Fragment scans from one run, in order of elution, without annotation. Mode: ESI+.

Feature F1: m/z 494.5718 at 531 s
{"mzs": [98.0254, 133.0975, 135.0565, 146.1397, 158.9672, 166.0920, 226.9510, 227.1031, 242.2801, 288.9208, 301.2275, 362.9255, 422.8260, 427.2289, 430.2334, 464.2339, 491.3623, 494.5671],
 "intensities": [6, 5, 5, 4, 4, 4, 11, 4, 4, 13, 5, 7, 4, 5, 5, 4, 5, 100]}

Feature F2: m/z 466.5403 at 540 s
{"mzs": [107.0113, 135.0562, 149.1285, 242.2827, 252.8801, 274.1259, 312.1436, 336.2041, 353.2969, 363.2139, 389.8440, 394.8744, 425.3089, 425.7934, 429.2215, 447.1110, 447.4435, 464.2114],
 "intensities": [59, 63, 51, 59, 66, 75, 51, 53, 100, 72, 75, 55, 58, 55, 59, 55, 55, 58]}

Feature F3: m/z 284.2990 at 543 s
{"mzs": [114.0926, 122.9670, 130.0405, 151.1506, 163.1476, 165.1366, 184.9825, 214.8869, 216.0527, 225.9767, 231.1917, 240.2396, 250.9410, 268.3017, 273.2736, 282.2063, 282.2806, 284.2956],
 "intensities": [2, 2, 2, 2, 3, 2, 2, 3, 2, 3, 2, 2, 2, 4, 3, 2, 2, 100]}

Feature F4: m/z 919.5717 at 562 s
{"mzs": [226.9512, 263.1422, 277.1460, 326.1447, 393.1713, 441.2949, 506.2076, 508.8801, 564.3896, 564.4584, 660.3113, 665.4820, 694.4205, 789.9964, 809.5289, 814.6565, 854.5714, 878.5761],
 "intensities": [100, 56, 63, 56, 62, 71, 58, 58, 63, 90, 62, 56, 58, 93, 58, 62, 77, 59]}

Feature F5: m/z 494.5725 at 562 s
{"mzs": [220.9390, 226.9529, 286.2124, 288.9232, 308.1095, 339.1961, 355.8062, 355.8888, 356.9186, 358.7596, 385.2357, 403.1765, 450.2060, 450.8398, 482.1183, 491.3320, 492.5846, 494.5660],
 "intensities": [2, 4, 2, 5, 2, 2, 2, 2, 3, 2, 4, 2, 2, 2, 2, 3, 2, 100]}

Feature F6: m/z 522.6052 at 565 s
{"mzs": [197.0853, 226.9499, 235.7930, 247.7350, 254.8943, 263.1363, 306.8984, 315.2320, 321.8576, 381.3123, 385.8851, 417.2289, 444.2123, 480.2577, 484.9676, 520.3087, 520.3456, 520.5833],
 "intensities": [48, 98, 50, 54, 52, 54, 50, 51, 50, 50, 55, 54, 50, 53, 51, 52, 100, 72]}

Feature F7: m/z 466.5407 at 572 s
{"mzs": [156.8887, 158.9648, 203.0172, 226.9473, 242.2828, 270.0163, 301.2140, 314.3427, 405.9236, 411.2100, 421.1663, 446.2962, 463.3793, 464.5045, 466.5342],
 "intensities": [5, 5, 6, 5, 6, 6, 4, 6, 5, 5, 5, 5, 4, 4, 100]}

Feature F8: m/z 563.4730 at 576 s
{"mzs": [135.0191, 158.9624, 164.1529, 197.1270, 226.9535, 227.9672, 272.2802, 279.2276, 288.9217, 292.2372, 294.9384, 362.9243, 430.9163, 488.8802, 498.9079, 544.7418, 560.1387, 560.5082],
 "intensities": [15, 28, 16, 18, 43, 16, 18, 15, 15, 20, 36, 100, 70, 17, 15, 18, 15, 25]}

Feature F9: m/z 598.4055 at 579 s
{"mzs": [111.1166, 154.9375, 158.9746, 226.9525, 327.9383, 430.9152, 461.2835, 461.7838, 542.7748, 562.8787, 587.3836, 587.4705, 590.3686, 595.2924, 595.8607, 595.9209, 596.4438, 598.3972],
 "intensities": [7, 8, 8, 10, 7, 15, 8, 7, 8, 7, 8, 8, 8, 7, 8, 11, 12, 100]}

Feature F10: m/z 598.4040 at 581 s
{"mzs": [127.1424, 158.9604, 177.1054, 226.9548, 235.1304, 244.0242, 298.9276, 362.9282, 430.9188, 462.9009, 534.7685, 555.8506, 562.3642, 564.3767, 587.4312, 587.8978, 595.9168, 598.3987],
 "intensities": [4, 5, 6, 14, 4, 5, 4, 12, 9, 5, 4, 4, 6, 5, 5, 6, 4, 100]}

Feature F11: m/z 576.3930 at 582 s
{"mzs": [149.0921, 158.9694, 188.1058, 226.9509, 306.8924, 346.7820, 404.3722, 442.8703, 450.2734, 482.7695, 509.8870, 542.2690, 573.4030, 573.4791, 573.8998, 574.4028, 574.5048, 576.3849],
 "intensities": [7, 7, 6, 15, 13, 11, 6, 15, 8, 7, 6, 8, 9, 7, 15, 8, 7, 100]}

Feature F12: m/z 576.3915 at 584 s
{"mzs": [226.9488, 260.8969, 319.2235, 335.2083, 341.3401, 367.7766, 383.9869, 384.2990, 434.5121, 439.2422, 439.8056, 442.8642, 492.2222, 525.2780, 561.4246, 565.3870, 573.3933, 574.4086],
 "intensities": [69, 44, 44, 51, 43, 43, 48, 48, 43, 47, 57, 100, 47, 44, 44, 72, 99, 54]}

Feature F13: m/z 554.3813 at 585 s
{"mzs": [133.0846, 220.9332, 267.9884, 272.1988, 284.9005, 352.8892, 418.8905, 420.8771, 441.3904, 508.5530, 518.8306, 524.8493, 538.8198, 543.3820, 544.3707, 550.9009, 551.5505, 552.8367],
 "intensities": [56, 67, 59, 57, 57, 55, 55, 80, 61, 59, 77, 68, 56, 85, 100, 55, 64, 59]}

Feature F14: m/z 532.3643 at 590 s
{"mzs": [107.0858, 131.1210, 158.9617, 177.1180, 194.9288, 219.1033, 223.1314, 225.1756, 243.1485, 330.9155, 351.2038, 395.7224, 527.4482, 529.3603, 529.3861, 529.8875, 530.3778, 532.3599],
 "intensities": [10, 8, 8, 9, 7, 7, 7, 8, 11, 8, 10, 9, 12, 7, 14, 10, 8, 100]}

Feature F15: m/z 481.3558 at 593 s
{"mzs": [125.0260, 125.1373, 146.0844, 183.0763, 184.8906, 243.2105, 277.1899, 278.8859, 279.1552, 279.1935, 279.2853, 280.1939, 325.0184, 360.2054, 365.8065, 437.2306, 440.3409, 457.2402],
 "intensities": [9, 9, 9, 11, 8, 10, 14, 10, 9, 100, 9, 36, 9, 8, 9, 8, 10, 8]}

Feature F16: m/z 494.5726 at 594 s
{"mzs": [158.9664, 226.9509, 242.2861, 243.9869, 261.2509, 269.1728, 294.9480, 329.2517, 421.3372, 432.8173, 453.2097, 460.3051, 468.7820, 470.8830, 481.4457, 492.5127, 492.5552, 494.5668],
 "intensities": [1, 8, 2, 1, 1, 1, 2, 2, 2, 2, 1, 2, 1, 1, 1, 1, 4, 100]}

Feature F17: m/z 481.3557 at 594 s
{"mzs": [175.1413, 242.1375, 243.9403, 256.2627, 258.1045, 263.1202, 275.1653, 276.9379, 277.1731, 278.9388, 279.1929, 280.1998, 281.1705, 313.3232, 405.9510, 442.2866, 461.4545, 469.4329],
 "intensities": [6, 7, 6, 5, 5, 5, 6, 6, 5, 7, 100, 15, 6, 6, 7, 6, 7, 6]}

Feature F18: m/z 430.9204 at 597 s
{"mzs": [103.9920, 111.1166, 130.0200, 158.9657, 164.9703, 164.9882, 226.9522, 227.9596, 228.9508, 239.1517, 325.2909, 361.2220, 364.2509, 396.7204, 401.2407, 428.8430, 429.3142, 429.3652],
 "intensities": [7, 6, 6, 16, 7, 6, 100, 16, 8, 6, 6, 6, 6, 7, 8, 7, 7, 7]}

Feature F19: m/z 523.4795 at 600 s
{"mzs": [95.0856, 109.1092, 117.0881, 153.1585, 184.8876, 239.2404, 288.9188, 307.1977, 320.8611, 388.8503, 390.8540, 397.1675, 444.0771, 456.8289, 489.7517, 503.3678, 518.2394, 520.5771],
 "intensities": [29, 28, 35, 34, 54, 33, 64, 30, 100, 55, 44, 31, 28, 31, 29, 34, 34, 34]}

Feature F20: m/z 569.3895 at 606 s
{"mzs": [144.0799, 156.9732, 158.0749, 158.9661, 214.1566, 226.9529, 249.2190, 294.9392, 301.2169, 313.3019, 342.8349, 362.9294, 430.7863, 430.9149, 432.9496, 449.9527, 503.8065, 567.6011],
 "intensities": [11, 11, 12, 24, 19, 100, 11, 11, 11, 11, 10, 64, 11, 45, 11, 13, 11, 19]}

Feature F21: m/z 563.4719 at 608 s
{"mzs": [158.9642, 226.9516, 283.2700, 288.9258, 294.9398, 303.0883, 329.2368, 362.9292, 380.8690, 430.9136, 495.3534, 522.9857, 532.8730, 533.3234, 560.3661, 560.5287, 561.3933, 561.4661],
 "intensities": [42, 100, 12, 32, 27, 14, 13, 77, 12, 44, 15, 14, 15, 14, 22, 12, 28, 17]}

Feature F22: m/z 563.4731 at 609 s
{"mzs": [111.1143, 158.9654, 176.1301, 220.9359, 226.9525, 283.1425, 288.9268, 294.9387, 307.2026, 362.9248, 430.9111, 488.2158, 495.3019, 508.1889, 520.7937, 532.3555, 533.3690, 560.9640],
 "intensities": [9, 17, 9, 15, 100, 9, 15, 30, 9, 80, 72, 9, 32, 11, 9, 15, 9, 11]}

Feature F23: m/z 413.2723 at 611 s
{"mzs": [124.1128, 147.1205, 213.1717, 233.1810, 251.9224, 274.2679, 279.0618, 301.1349, 301.2031, 302.1504, 303.1545, 303.2308, 333.3345, 395.3624, 410.4698, 411.3100, 411.3587, 411.4587],
 "intensities": [61, 67, 65, 65, 74, 56, 61, 61, 61, 90, 56, 71, 74, 85, 97, 53, 60, 100]}

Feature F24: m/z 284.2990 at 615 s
{"mzs": [79.9365, 95.0590, 109.0994, 111.1200, 129.0938, 158.9643, 160.1417, 203.9886, 207.8214, 219.1832, 221.9738, 222.9891, 226.9513, 231.9070, 266.2883, 267.2821, 282.1284, 284.2960],
 "intensities": [2, 2, 3, 2, 2, 3, 2, 2, 2, 2, 2, 2, 3, 2, 2, 2, 2, 100]}

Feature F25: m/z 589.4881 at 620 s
{"mzs": [122.0924, 135.0543, 147.0797, 184.8896, 209.1316, 226.9539, 261.2256, 309.8804, 313.2720, 388.8496, 402.8217, 428.1967, 456.8460, 457.8466, 517.7385, 574.4560, 587.5021, 589.4840],
 "intensities": [5, 4, 5, 4, 5, 6, 4, 4, 5, 8, 4, 5, 5, 7, 5, 5, 6, 100]}

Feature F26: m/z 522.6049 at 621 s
{"mzs": [133.0999, 144.9872, 145.0950, 184.8907, 185.8853, 252.8719, 269.3104, 270.3133, 288.9268, 320.8543, 341.2454, 388.8517, 455.3486, 456.8262, 495.8380, 519.3159, 520.5713, 522.5986],
 "intensities": [7, 7, 7, 21, 8, 8, 7, 8, 7, 8, 12, 15, 9, 7, 8, 9, 16, 100]}

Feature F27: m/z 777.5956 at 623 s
{"mzs": [111.0558, 181.1610, 226.9537, 235.1261, 269.2217, 279.1926, 309.2113, 408.7873, 457.2526, 521.3807, 522.3779, 547.3963, 548.3970, 639.4958, 641.5292, 678.3508, 748.7724, 777.5874],
 "intensities": [8, 14, 18, 14, 9, 17, 8, 8, 8, 35, 20, 17, 15, 9, 9, 9, 8, 100]}

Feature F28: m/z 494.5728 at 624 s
{"mzs": [158.9672, 203.9110, 226.9518, 242.2855, 259.1669, 283.1997, 294.7539, 294.9396, 361.8081, 364.7900, 430.2367, 453.3533, 453.7933, 465.1899, 491.5673, 492.2928, 492.5532, 494.5658],
 "intensities": [2, 1, 8, 2, 1, 1, 1, 1, 1, 1, 1, 1, 2, 1, 1, 1, 2, 100]}

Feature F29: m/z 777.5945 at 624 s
{"mzs": [117.9621, 125.0925, 158.9658, 195.1730, 226.9532, 235.1315, 279.1882, 301.1890, 343.2438, 346.7930, 494.3971, 521.3719, 523.3813, 547.3964, 549.0337, 639.5013, 679.7608, 775.8582],
 "intensities": [25, 21, 25, 34, 52, 29, 32, 21, 22, 21, 29, 77, 31, 100, 22, 22, 23, 22]}

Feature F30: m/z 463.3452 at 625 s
{"mzs": [158.9597, 184.8902, 226.9502, 242.2863, 270.3100, 279.1945, 284.8770, 286.2290, 307.0899, 346.7745, 353.8039, 409.6927, 460.3387, 461.2830, 461.4027, 461.6892],
 "intensities": [37, 42, 100, 48, 38, 47, 41, 60, 43, 47, 41, 53, 49, 42, 42, 45]}

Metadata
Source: Cyanobacteria
Mass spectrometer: maXis
Preparation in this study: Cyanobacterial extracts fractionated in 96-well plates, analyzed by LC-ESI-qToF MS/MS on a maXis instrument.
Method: LC-ESI-qToF MS/MS, maXis
Dataset: Cyanobacteria
Accession: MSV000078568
